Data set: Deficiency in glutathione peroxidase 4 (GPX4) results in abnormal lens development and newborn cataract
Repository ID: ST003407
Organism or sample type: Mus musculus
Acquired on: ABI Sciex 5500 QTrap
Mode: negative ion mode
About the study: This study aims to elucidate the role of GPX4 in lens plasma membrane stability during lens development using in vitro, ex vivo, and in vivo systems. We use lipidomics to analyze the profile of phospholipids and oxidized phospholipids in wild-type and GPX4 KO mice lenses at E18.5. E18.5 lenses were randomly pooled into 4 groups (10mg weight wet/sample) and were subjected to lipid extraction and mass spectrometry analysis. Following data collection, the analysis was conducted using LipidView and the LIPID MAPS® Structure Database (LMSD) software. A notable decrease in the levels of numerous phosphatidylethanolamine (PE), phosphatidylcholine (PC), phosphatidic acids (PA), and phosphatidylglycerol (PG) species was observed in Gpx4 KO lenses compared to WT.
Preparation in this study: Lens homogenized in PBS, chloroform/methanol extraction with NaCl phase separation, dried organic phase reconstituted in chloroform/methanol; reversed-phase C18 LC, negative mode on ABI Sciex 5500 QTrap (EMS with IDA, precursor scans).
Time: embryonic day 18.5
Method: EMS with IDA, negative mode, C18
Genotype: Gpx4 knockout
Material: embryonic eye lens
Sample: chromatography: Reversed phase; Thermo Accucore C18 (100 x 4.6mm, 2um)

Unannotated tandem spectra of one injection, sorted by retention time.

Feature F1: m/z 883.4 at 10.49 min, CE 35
mass;Int.
280.6;100.0
302.5;70.2
883.2;21.4
303.4;19.0
258.6;8.3
300.4;7.1
281.8;6.0
240.6;4.8
266.3;4.8
314.5;4.8

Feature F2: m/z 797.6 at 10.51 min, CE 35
mass;Int.
304.8;100.0
415.7;30.8
717.4;30.8
338.4;23.1

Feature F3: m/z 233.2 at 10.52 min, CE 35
mass;Int.
214.4;100.0
233.1;22.1
212.5;20.4
188.3;16.8
192.4;16.4
186.5;15.3
164.2;12.5
172.5;6.8
128.3;6.4
204.3;6.4

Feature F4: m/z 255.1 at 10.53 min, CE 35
mass;Int.
170.4;100.0
166.3;66.7
142.4;64.6
214.5;62.4
182.6;39.8
152.3;32.3
236.4;29.0
194.4;23.7
174.4;22.6
210.2;21.5

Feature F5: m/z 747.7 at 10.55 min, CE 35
mass;Int.
687.1;100.0
747.6;50.0
458.4;42.3
152.3;27.9
481.6;26.0
539.6;25.0
627.7;25.0
647.8;25.0
661.5;24.0
707.7;24.0

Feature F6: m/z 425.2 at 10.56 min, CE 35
mass;Int.
364.4;100.0
404.5;74.5
384.4;69.9
344.3;53.5
324.5;52.1
318.4;33.2
300.4;30.1
349.3;30.1
340.4;25.5
316.5;25.2

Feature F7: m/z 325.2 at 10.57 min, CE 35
mass;Int.
304.5;100.0
284.4;13.8
264.5;12.4
220.4;9.5
224.4;7.7
236.3;6.7
212.5;6.3
128.9;5.9
309.6;5.9
240.2;4.3

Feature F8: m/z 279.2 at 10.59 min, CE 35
mass;Int.
232.3;100.0
238.3;74.6
258.3;35.7
194.3;33.3
196.5;19.0
258.8;15.9
170.5;15.1
210.3;15.1
214.2;15.1
218.2;15.1

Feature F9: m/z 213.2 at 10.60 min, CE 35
mass;Int.
197.4;100.0
192.2;50.2
168.3;35.6
213.3;34.8
172.4;13.4
152.9;10.5
193.2;8.8
130.7;7.5
100.0;7.1
144.2;5.9

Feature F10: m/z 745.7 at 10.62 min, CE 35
mass;Int.
685.1;100.0
388.7;62.2
699.1;58.3
252.6;33.1
557.9;21.3
280.5;18.9
384.5;11.8
378.7;11.0
280.9;10.2
416.6;10.2

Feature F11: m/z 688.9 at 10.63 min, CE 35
mass;Int.
688.7;100.0
668.7;60.6
444.5;38.7
504.6;33.1
544.4;30.0
608.6;25.6
473.7;24.4
508.6;24.4
568.6;24.4
628.5;24.4

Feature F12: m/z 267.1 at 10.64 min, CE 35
mass;Int.
226.3;100.0
246.3;64.1
222.8;43.0
206.4;40.6
238.5;35.9
164.4;35.1
182.4;35.1
178.2;33.6
116.3;25.0
216.4;18.0

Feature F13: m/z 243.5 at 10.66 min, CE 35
mass;Int.
243.6;100.0
170.4;46.2
182.4;45.0
181.5;37.5
184.9;35.0
116.4;23.8
134.5;22.5
225.4;18.7
180.4;17.5
197.3;15.0

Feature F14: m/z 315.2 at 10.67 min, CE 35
mass;Int.
294.4;100.0
210.3;86.9
315.4;72.9
268.5;66.7
274.4;55.0
190.2;50.4
296.7;50.4
160.5;48.1
230.4;48.1
226.4;41.9

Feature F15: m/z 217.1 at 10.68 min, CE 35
mass;Int.
196.5;100.0
156.4;95.7
148.5;68.4
152.6;51.3
170.3;43.6
176.4;42.8
188.4;37.6
198.4;33.3
154.4;29.1
108.1;20.5

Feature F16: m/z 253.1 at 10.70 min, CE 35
mass;Int.
232.4;100.0
208.5;36.0
188.2;32.4
164.4;30.4
192.3;29.9
168.4;25.4
204.5;23.2
148.4;19.3
212.7;14.5
224.4;12.9

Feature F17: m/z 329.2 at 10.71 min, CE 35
mass;Int.
308.4;100.0
288.4;43.4
282.5;43.0
232.4;28.7
300.4;26.7
268.3;23.1
200.4;22.3
244.4;19.5
194.5;17.1
112.3;16.7

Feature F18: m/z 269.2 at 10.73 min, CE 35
mass;Int.
248.4;100.0
228.4;68.5
164.2;26.6
220.3;21.7
188.4;20.6
224.2;14.9
204.3;14.4
208.3;13.8
182.4;12.3
116.4;12.0

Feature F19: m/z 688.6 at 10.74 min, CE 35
mass;Int.
252.6;100.0
226.6;95.6
688.5;87.3
472.8;60.3
459.5;27.1
418.6;24.3
477.7;20.4
528.6;18.8
464.5;15.5
451.7;13.3

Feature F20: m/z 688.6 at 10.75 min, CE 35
mass;Int.
226.6;100.0
472.7;37.5
252.4;20.8
688.6;16.7
440.7;15.3
478.8;14.6
560.9;14.6
330.4;13.9
324.5;12.5
562.7;12.5

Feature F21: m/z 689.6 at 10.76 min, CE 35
mass;Int.
226.5;100.0
252.8;52.3
227.5;38.5
472.7;30.8
372.2;27.7
405.4;27.7
228.5;26.1
525.5;26.1
689.6;24.6
465.5;23.1

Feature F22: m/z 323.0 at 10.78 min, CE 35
mass;Int.
302.4;100.0
282.3;46.6
198.3;33.7
262.2;29.2
218.5;28.5
192.4;24.4
220.1;18.4
238.3;16.7
234.5;15.3
216.2;14.4

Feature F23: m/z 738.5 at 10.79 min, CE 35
mass;Int.
738.6;100.0
302.4;58.5
304.6;51.2
304.0;41.5
638.5;31.7
226.5;30.5
470.4;28.1
637.6;26.8
634.8;25.6
420.2;24.4

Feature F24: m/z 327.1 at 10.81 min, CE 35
mass;Int.
306.5;100.0
242.4;64.9
286.4;32.3
266.3;20.1
298.5;12.0
238.5;10.0
194.3;8.5
236.4;8.3
240.4;7.5
214.5;7.3

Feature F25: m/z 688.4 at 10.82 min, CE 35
mass;Int.
226.6;100.0
252.6;51.9
472.7;35.3
688.1;20.0
462.2;14.9
608.5;13.6
451.6;13.2
253.7;12.3
504.4;9.4
688.7;8.9

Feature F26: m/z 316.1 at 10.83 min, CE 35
mass;Int.
227.5;100.0
255.3;38.5
171.5;35.9
295.5;30.8
199.5;20.5
224.3;15.4
275.4;15.4
207.3;12.8
209.3;10.2
231.3;10.2

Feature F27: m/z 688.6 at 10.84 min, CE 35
mass;Int.
226.4;100.0
252.6;80.8
472.6;36.1
404.4;18.8
628.6;17.3
464.5;13.0
477.9;12.5
608.5;12.5
224.3;11.5
330.4;11.5

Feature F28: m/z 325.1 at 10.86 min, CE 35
mass;Int.
304.4;100.0
284.4;41.1
264.5;21.7
196.4;20.0
192.6;16.6
200.4;16.6
244.5;15.1
256.3;13.1
220.2;11.7
260.3;11.7

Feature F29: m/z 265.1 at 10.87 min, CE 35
mass;Int.
244.3;100.0
216.4;63.4
110.2;62.7
224.3;46.4
184.3;27.4
204.3;24.2
167.0;21.6
236.3;15.0
160.2;14.4
265.3;13.7

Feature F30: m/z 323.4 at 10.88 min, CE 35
mass;Int.
323.4;100.0
238.3;55.2
198.5;51.4
302.4;50.8
222.3;32.2
218.7;26.8
303.4;22.4
304.6;20.8
178.3;19.1
282.4;19.1

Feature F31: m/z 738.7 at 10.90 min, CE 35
mass;Int.
738.7;100.0
472.5;57.7
302.6;56.9
303.7;56.9
494.6;48.5
718.8;46.9
618.5;45.4
658.6;43.1
454.5;42.3
514.7;41.5

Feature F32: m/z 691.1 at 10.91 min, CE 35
mass;Int.
486.3;100.0
550.5;84.5
466.4;82.2
650.6;80.0
402.5;77.8
442.3;71.1
399.2;66.7
400.5;66.7
390.3;64.5
526.4;64.5

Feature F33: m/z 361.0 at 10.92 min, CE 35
mass;Int.
340.4;100.0
320.4;67.2
300.3;50.7
236.3;20.4
196.4;10.4
276.3;9.7
216.3;8.9
218.5;8.4
256.2;8.1
164.5;7.6

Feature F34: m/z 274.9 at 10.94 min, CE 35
mass;Int.
254.3;100.0
234.6;39.2
170.3;38.4
232.3;28.0
178.4;20.8
214.4;17.6
202.6;15.2
162.2;12.0
190.7;9.6
231.6;9.6

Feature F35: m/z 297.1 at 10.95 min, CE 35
mass;Int.
256.4;100.0
232.6;88.3
276.3;68.8
236.4;35.8
228.4;29.6
248.5;29.1
164.6;25.2
192.3;24.6
182.4;24.0
208.4;24.0

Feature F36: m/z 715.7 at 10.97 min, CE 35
mass;Int.
715.6;100.0
252.6;66.4
253.6;48.4
591.6;28.7
669.4;27.9
491.5;22.1
509.3;22.1
503.4;18.8
227.3;17.2
467.5;17.2

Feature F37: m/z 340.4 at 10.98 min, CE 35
mass;Int.
340.4;100.0
320.4;26.9
216.3;23.5
300.5;20.8
280.4;17.9
236.2;15.6
238.4;9.6
256.4;7.6
240.2;4.1
228.3;2.7

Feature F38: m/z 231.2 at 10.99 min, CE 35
mass;Int.
190.2;100.0
210.4;78.2
184.3;62.1
116.0;23.4
142.3;12.9
191.4;12.9
215.5;12.9
183.1;12.1
211.2;12.1
124.2;10.5

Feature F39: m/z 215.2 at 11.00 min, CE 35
mass;Int.
156.3;100.0
154.3;45.8
155.4;37.3
157.3;31.0
215.4;25.4
194.3;9.2
116.2;7.8
124.1;4.9
150.2;1.4

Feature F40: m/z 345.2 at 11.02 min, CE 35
mass;Int.
238.4;100.0
196.3;37.2
298.3;24.1
304.4;15.1
324.4;13.1
171.4;11.1
154.2;7.4
345.3;6.0
172.1;3.3
284.4;3.0

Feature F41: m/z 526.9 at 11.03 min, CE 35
mass;Int.
466.3;100.0
486.5;86.2
362.3;74.6
402.4;73.9
406.4;61.6
506.4;61.6
342.4;60.1
380.4;49.3
446.4;47.8
382.4;42.8

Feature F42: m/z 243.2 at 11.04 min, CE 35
mass;Int.
222.5;100.0
180.5;51.8
178.4;42.0
158.3;38.3
202.6;37.0
194.4;33.3
156.3;23.5
130.3;22.2
200.5;18.5
182.2;17.3

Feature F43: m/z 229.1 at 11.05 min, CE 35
mass;Int.
208.2;100.0
188.4;72.6
160.3;71.2
164.5;63.1
120.4;34.3
181.1;34.3
229.2;34.3
180.4;24.7
200.4;21.9
210.3;20.6

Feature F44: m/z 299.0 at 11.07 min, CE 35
mass;Int.
196.4;100.0
238.3;75.5
154.3;39.9
278.3;11.6
166.2;6.8
154.8;5.1
299.4;4.8
210.1;4.7
182.4;3.5
174.2;3.1

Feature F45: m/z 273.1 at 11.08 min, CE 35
mass;Int.
232.3;100.0
252.5;52.9
170.3;52.3
168.3;48.9
184.4;32.8
172.4;26.5
180.5;24.7
208.5;24.7
166.3;23.6
188.5;16.7

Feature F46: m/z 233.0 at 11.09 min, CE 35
mass;Int.
214.4;100.0
212.4;59.9
204.2;37.1
186.5;23.3
196.2;21.6
166.6;16.2
116.3;15.0
192.2;15.0
168.1;5.4
205.1;4.8

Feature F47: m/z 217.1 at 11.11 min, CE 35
mass;Int.
176.3;100.0
196.5;74.7
156.3;62.7
170.6;55.0
157.0;49.5
168.5;49.5
152.5;42.9
188.6;38.5
132.1;33.0
198.4;25.3

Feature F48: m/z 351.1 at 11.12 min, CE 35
mass;Int.
330.5;100.0
310.3;70.9
246.5;21.0
244.4;19.2
290.5;18.3
266.2;16.7
178.2;13.3
206.5;12.7
180.4;10.5
302.5;9.9

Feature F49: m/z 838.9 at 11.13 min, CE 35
mass;Int.
838.5;100.0
818.8;89.5
303.8;68.4
303.1;65.8
674.8;63.1
614.8;55.3
480.5;42.1
484.4;39.5
654.7;39.5
322.4;31.6

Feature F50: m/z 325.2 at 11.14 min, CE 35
mass;Int.
304.4;100.0
284.4;30.7
220.3;12.5
306.0;11.7
264.3;11.2
200.4;7.9
192.2;6.6
276.4;6.6
128.1;6.3
244.3;6.3

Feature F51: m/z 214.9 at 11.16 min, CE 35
mass;Int.
156.4;100.0
157.3;65.5
166.2;54.0
155.4;41.6
154.3;35.4
194.5;20.4
174.9;12.4
155.0;11.5

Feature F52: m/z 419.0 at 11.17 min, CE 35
mass;Int.
378.4;100.0
398.4;79.3
338.4;62.3
358.5;50.2
318.4;38.7
314.5;38.0
334.4;37.3
171.6;26.9
354.4;26.2
199.7;24.0

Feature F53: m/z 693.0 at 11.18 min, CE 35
mass;Int.
692.6;100.0
552.5;63.5
592.5;61.1
306.6;46.0
448.4;44.4
468.4;44.4
488.5;44.4
672.6;44.4
548.5;43.7
428.4;36.5

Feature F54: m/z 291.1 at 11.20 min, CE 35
mass;Int.
186.5;100.0
270.5;56.6
250.4;53.5
230.4;35.4
206.4;30.0
166.5;19.5
246.4;14.8
164.5;12.1
182.4;10.4
167.1;9.4

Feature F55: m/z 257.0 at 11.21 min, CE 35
mass;Int.
196.3;100.0
154.2;92.3
238.4;18.0
210.2;13.8
236.3;12.8
216.2;9.8
168.1;4.9
212.5;4.9
214.3;4.5
155.3;4.4

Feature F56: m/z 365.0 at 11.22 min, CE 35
mass;Int.
344.4;100.0
304.4;74.2
240.2;43.3
324.4;38.4
220.4;31.0
260.4;18.3
318.6;17.9
284.4;17.5
316.5;17.5
230.2;14.4

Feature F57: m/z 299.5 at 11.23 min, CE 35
mass;Int.
196.3;100.0
238.5;99.3
299.5;93.2
239.4;62.8
197.1;58.9
154.3;57.3
279.2;12.3
155.0;10.0
215.4;8.7
112.2;7.8

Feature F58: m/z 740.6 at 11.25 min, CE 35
mass;Int.
740.8;100.0
700.6;56.5
472.7;52.9
516.4;37.6
536.6;36.5
600.5;30.6
660.6;29.4
476.5;28.2
390.3;27.1
492.4;25.9

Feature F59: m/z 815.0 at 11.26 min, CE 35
mass;Int.
814.9;100.0
794.8;65.5
694.6;50.9
470.6;43.6
548.4;43.6
754.6;43.6
570.6;41.8
650.8;41.8
414.5;40.0
626.5;40.0

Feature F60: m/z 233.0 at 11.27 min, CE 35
mass;Int.
214.2;100.0
212.5;46.6
204.3;40.9
186.3;30.5
192.3;28.6
172.5;26.7
168.2;22.8
166.5;20.9
217.0;20.0
233.3;20.0

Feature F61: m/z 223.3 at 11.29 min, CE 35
mass;Int.
182.3;100.0
202.4;50.7
158.5;27.3
116.3;15.3
120.2;14.7
154.3;14.3
194.6;13.0
142.0;11.3
204.6;10.3
162.5;9.3

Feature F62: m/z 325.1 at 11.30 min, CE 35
mass;Int.
304.4;100.0
264.4;25.1
284.4;21.7
240.3;12.4
200.3;10.0
220.5;8.4
180.5;7.6
152.5;7.4
263.9;6.9
285.0;6.0

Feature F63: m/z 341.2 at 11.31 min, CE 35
mass;Int.
238.4;100.0
280.4;47.7
236.5;39.8
320.4;38.6
196.3;36.4
300.4;31.3
216.4;30.9
154.3;16.4
260.3;15.8
232.5;7.3

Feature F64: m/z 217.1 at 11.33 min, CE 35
mass;Int.
196.3;100.0
156.2;45.3
152.3;41.1
170.6;36.8
188.4;34.8
176.4;22.1
160.4;18.9
136.2;12.6
148.3;9.5
173.2;9.5

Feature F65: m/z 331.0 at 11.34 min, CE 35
mass;Int.
310.4;100.0
290.3;52.3
226.2;23.5
222.2;20.6
242.4;19.8
270.3;19.8
244.5;18.5
234.4;14.4
206.2;13.2
250.2;11.9

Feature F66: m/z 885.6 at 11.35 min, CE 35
mass;Int.
885.3;100.0
418.7;85.7
302.7;41.1
580.9;30.1
598.9;9.3
436.6;6.2
600.8;5.2
314.4;4.8
282.6;4.4
297.6;2.7

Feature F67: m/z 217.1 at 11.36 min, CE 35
mass;Int.
156.4;100.0
196.3;78.0
176.3;50.0
148.2;42.0
166.7;31.0
188.0;28.0
152.3;21.0
168.2;20.0
189.4;19.0
188.7;18.0

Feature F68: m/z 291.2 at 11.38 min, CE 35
mass;Int.
186.3;100.0
166.3;68.8
204.4;65.0
270.4;58.8
230.4;46.2
250.3;38.8
242.4;37.5
226.5;36.2
206.4;35.0
262.4;30.0

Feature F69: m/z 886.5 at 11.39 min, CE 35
mass;Int.
302.6;100.0
303.8;100.0
282.6;87.0
283.6;82.6
241.5;52.2
302.0;52.2
240.1;43.5
303.2;43.5
419.7;39.1
222.2;34.8

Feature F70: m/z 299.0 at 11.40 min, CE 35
mass;Int.
196.3;100.0
238.4;81.4
154.3;38.1
278.3;14.0
180.4;11.6
230.4;6.7
174.5;3.1
214.7;2.4
190.5;1.5

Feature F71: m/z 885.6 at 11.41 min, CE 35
mass;Int.
885.3;100.0
418.6;65.1
302.7;34.6
580.8;24.1
598.9;12.0
600.8;5.3
419.7;4.4
436.6;3.6
314.4;3.5
438.5;2.3

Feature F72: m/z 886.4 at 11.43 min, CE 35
mass;Int.
282.7;100.0
303.5;73.3
302.7;66.7
283.7;63.3
419.9;50.0
240.6;16.7
599.8;10.0
568.6;3.3

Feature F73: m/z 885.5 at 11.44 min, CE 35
mass;Int.
302.6;100.0
282.7;85.1
152.9;14.2
240.3;12.1
152.2;11.3
580.9;8.5
258.3;7.1
418.6;7.1
599.0;7.1
454.2;2.1

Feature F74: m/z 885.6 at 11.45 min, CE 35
mass;Int.
282.6;100.0
302.7;74.5
152.4;23.5
580.9;22.4
314.4;16.3
314.9;16.3
418.6;16.3

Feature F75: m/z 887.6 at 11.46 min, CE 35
mass;Int.
283.7;100.0
282.7;83.3

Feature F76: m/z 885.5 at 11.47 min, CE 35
mass;Int.
302.7;100.0
282.5;98.2
418.8;38.6
314.8;36.8
885.2;33.3
580.8;28.1
600.9;10.5

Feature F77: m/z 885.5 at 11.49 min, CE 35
mass;Int.
885.3;100.0
418.7;71.6
302.6;55.0
580.9;28.0
598.8;18.4
436.7;6.1
314.5;5.5
600.8;5.2
438.7;4.3
222.4;4.1

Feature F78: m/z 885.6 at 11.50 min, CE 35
mass;Int.
282.5;100.0
418.7;32.5
240.4;19.7
302.8;18.8
152.4;13.7
599.0;10.3
314.5;8.6
306.6;6.0
580.7;3.4
885.3;2.6

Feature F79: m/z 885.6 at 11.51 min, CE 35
mass;Int.
282.7;100.0
302.7;74.2
599.1;38.7
152.2;25.8
240.7;21.0
222.4;17.7
258.4;6.5
390.3;6.5
580.9;6.5
314.4;4.8

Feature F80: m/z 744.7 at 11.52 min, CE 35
mass;Int.
744.3;100.0
252.5;61.3
744.7;55.7
476.4;53.2
226.6;46.0
360.9;44.4
280.6;38.7
374.7;38.7
479.8;34.7
533.9;34.7

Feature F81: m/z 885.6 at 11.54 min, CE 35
mass;Int.
302.5;100.0
282.6;78.4
240.4;16.2
885.3;13.5
580.9;12.2
152.3;10.8
258.7;10.8
222.4;6.8
283.3;6.8
300.6;6.8

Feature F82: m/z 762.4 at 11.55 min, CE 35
mass;Int.
326.7;100.0
451.7;81.6
254.5;52.4
762.1;18.7
309.2;14.6
433.8;8.8
282.7;7.1
190.5;3.4
303.1;3.4
139.3;2.0

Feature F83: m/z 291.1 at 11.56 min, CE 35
mass;Int.
186.3;100.0
270.4;53.5
182.4;36.6
250.4;36.6
166.4;33.6
206.3;30.7
208.4;24.2
164.8;23.3
222.3;20.8
230.4;17.8

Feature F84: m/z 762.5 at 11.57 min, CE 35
mass;Int.
326.6;100.0
254.7;70.2
451.6;65.2
282.6;45.4
561.2;21.2
309.1;16.7
190.5;5.0
762.3;5.0
563.1;3.5
505.8;3.0

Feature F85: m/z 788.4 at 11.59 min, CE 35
mass;Int.
280.6;100.0
326.7;19.7
478.1;14.4

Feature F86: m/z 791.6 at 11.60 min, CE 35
mass;Int.
282.5;100.0
791.5;87.9
438.9;81.8
478.8;78.8
421.7;66.7
380.6;63.7
283.7;57.6
479.6;57.6
329.4;54.5
309.7;42.4

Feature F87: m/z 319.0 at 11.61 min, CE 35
mass;Int.
298.3;100.0
214.3;52.7
278.3;44.0
194.4;29.1
258.3;28.1
238.4;13.9
250.3;10.7
196.4;9.1
180.4;8.7
218.3;8.4

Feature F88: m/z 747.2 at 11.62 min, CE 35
mass;Int.
747.1;100.0
390.7;70.3
280.5;58.1
482.7;32.0
254.6;28.7
464.7;22.3
490.6;15.5
416.6;10.9
508.7;4.8
459.7;4.1

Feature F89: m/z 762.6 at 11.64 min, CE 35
mass;Int.
254.6;100.0
326.6;80.5
451.8;76.4
282.5;20.3
202.9;12.2
618.5;12.2
682.7;11.4
442.3;9.8
505.7;9.8
252.7;8.1

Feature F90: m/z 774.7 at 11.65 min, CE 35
mass;Int.
774.3;100.0
280.5;68.1
714.1;65.2
254.5;55.1
416.6;36.2
417.8;28.3
494.8;26.1
508.6;25.4
479.8;24.6
250.5;23.9

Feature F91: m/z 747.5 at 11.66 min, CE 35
mass;Int.
747.1;100.0
390.7;52.1
280.6;48.6
254.7;33.1
482.6;25.4
464.7;22.2
490.8;17.7
687.1;17.0
416.6;8.7
508.6;4.8

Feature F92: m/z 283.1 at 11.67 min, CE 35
mass;Int.
222.3;100.0
242.4;96.1
214.3;73.2
194.4;60.6
262.4;59.9
178.4;43.3
198.3;37.0
150.4;32.3
254.3;29.9
216.4;26.0

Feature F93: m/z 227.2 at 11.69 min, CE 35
mass;Int.
162.3;100.0
142.2;80.4
186.3;56.2
166.5;30.9
182.3;22.5
206.5;20.8
182.6;18.0
146.4;15.7
158.3;15.2
136.4;12.9

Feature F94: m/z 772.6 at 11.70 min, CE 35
mass;Int.
402.4;100.0
386.4;73.3
376.3;60.0
400.5;50.0
404.3;46.7
426.3;46.7
518.4;46.7
280.6;40.0
394.3;36.7
406.6;36.7

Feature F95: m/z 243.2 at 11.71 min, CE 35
mass;Int.
202.5;100.0
182.4;50.0
224.3;50.0
180.7;46.7
130.3;44.5
158.3;43.3
222.3;38.9
194.4;33.3
166.1;27.8
162.2;26.7

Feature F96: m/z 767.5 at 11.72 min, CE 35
mass;Int.
303.6;100.0
302.7;93.4
254.5;33.3
461.4;33.3
255.9;30.0
334.4;26.7
601.2;26.7
458.2;20.0
746.7;20.0
302.2;16.7

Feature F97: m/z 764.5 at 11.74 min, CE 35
mass;Int.
302.7;100.0
330.7;36.7
764.2;21.6
477.8;11.9
280.6;10.7
704.3;9.9
620.5;7.9
563.4;7.2
304.6;6.2
322.3;6.0

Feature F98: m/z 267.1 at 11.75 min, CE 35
mass;Int.
226.4;100.0
246.3;92.2
182.4;81.7
178.3;65.2
198.5;65.2
142.3;44.3
206.3;40.0
216.5;40.0
108.0;33.9
132.5;25.2

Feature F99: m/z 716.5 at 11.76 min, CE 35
mass;Int.
254.6;100.0
252.5;31.1
280.6;29.7
418.7;16.2
560.6;16.2
448.3;13.5
382.4;10.8
552.6;8.1
326.3;5.4
426.3;5.4

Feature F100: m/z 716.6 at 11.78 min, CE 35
mass;Int.
254.7;100.0
226.6;83.5
252.6;62.0
350.6;27.3
280.6;23.2
487.7;14.9
444.5;11.6
255.6;9.9
477.6;9.9
479.7;6.6

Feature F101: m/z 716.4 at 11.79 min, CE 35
mass;Int.
254.6;100.0
226.4;23.2
253.2;21.3
716.2;20.5
252.6;10.6
477.8;10.2
479.8;9.1
280.6;8.3
461.8;8.3
227.5;3.9

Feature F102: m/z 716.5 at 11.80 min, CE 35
mass;Int.
254.6;100.0
252.7;65.2
716.1;23.0
280.6;12.7
477.7;6.6
227.0;5.3
505.8;4.9
479.9;3.7
352.5;2.9
610.8;2.1

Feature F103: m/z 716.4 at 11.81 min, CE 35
mass;Int.
254.7;100.0
252.4;54.6
226.9;16.0
226.5;9.3

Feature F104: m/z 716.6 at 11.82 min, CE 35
mass;Int.
254.6;100.0
252.4;50.4
226.4;21.8
280.3;15.0
253.0;6.0
452.7;5.3
490.8;5.3
227.4;3.8
330.3;3.8
392.4;3.8

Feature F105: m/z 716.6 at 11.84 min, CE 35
mass;Int.
254.6;100.0
252.6;70.6
716.3;42.7
280.7;37.8
477.7;21.0
226.6;16.8
479.7;16.8
281.7;11.2
696.6;11.2
253.9;9.8

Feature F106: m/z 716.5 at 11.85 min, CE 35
mass;Int.
254.5;100.0
252.6;55.9
280.8;28.0
387.8;8.5
226.6;6.8
281.8;5.1
356.4;5.1
226.9;4.2
370.3;4.2
548.6;1.7

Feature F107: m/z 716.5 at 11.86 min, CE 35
mass;Int.
254.6;100.0
252.2;49.3
253.7;19.7
280.5;18.3
252.8;12.7

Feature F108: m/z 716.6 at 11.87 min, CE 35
mass;Int.
254.6;100.0
252.6;82.9
281.0;13.5
286.4;8.1
281.7;4.5
440.4;3.6
404.7;2.7

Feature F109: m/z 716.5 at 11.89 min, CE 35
mass;Int.
252.7;100.0
254.4;95.6
280.6;40.0
282.7;13.3
167.7;6.7
378.2;3.3
439.4;2.2
464.2;2.2

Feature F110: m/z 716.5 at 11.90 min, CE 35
mass;Int.
254.5;100.0
252.5;44.5
716.4;42.4
253.5;22.5
280.7;19.9
477.7;19.4
479.7;16.8
226.5;10.0
282.6;5.2
532.8;4.7

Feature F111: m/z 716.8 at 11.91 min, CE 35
mass;Int.
254.6;100.0
252.6;99.4
226.4;21.0
477.7;18.6
280.5;18.0
253.5;16.2
479.7;14.4
454.6;9.0
444.6;7.2
281.6;5.4

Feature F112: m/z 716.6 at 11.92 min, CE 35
mass;Int.
254.7;100.0
252.5;71.6
716.2;46.0
255.3;23.9
477.7;16.5
280.6;14.2
616.7;10.2
253.7;7.4
479.7;7.4
281.7;5.1

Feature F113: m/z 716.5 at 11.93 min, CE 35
mass;Int.
254.7;100.0
252.8;40.7
253.6;8.3
280.6;7.6
282.8;5.5
426.3;2.1

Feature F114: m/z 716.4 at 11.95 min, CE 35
mass;Int.
254.5;100.0
252.6;68.3
142.3;10.0
253.5;8.3
281.6;5.0
459.8;3.3

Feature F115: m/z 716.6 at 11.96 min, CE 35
mass;Int.
252.6;100.0
254.5;97.9
280.5;30.2
281.3;17.6
459.7;14.7
479.7;8.8
226.4;5.9
253.4;5.9
572.1;5.9
460.5;4.4

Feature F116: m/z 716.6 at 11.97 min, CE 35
mass;Int.
254.5;100.0
252.5;55.5
477.8;22.0
255.1;17.9
281.4;14.7
280.8;13.8
253.6;11.5
479.9;11.0
716.5;7.8
167.4;7.3

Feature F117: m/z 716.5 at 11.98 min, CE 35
mass;Int.
254.6;100.0
252.5;43.8
716.3;29.1
479.7;12.8
280.6;9.1
256.6;6.8
281.8;4.2
477.8;4.2
226.7;3.4
253.8;1.5

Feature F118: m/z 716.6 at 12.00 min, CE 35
mass;Int.
254.7;100.0
252.6;86.1
253.4;44.6
255.1;36.9
312.2;12.3
372.4;7.7
143.0;6.2
387.3;6.2
400.4;6.2
416.6;4.6
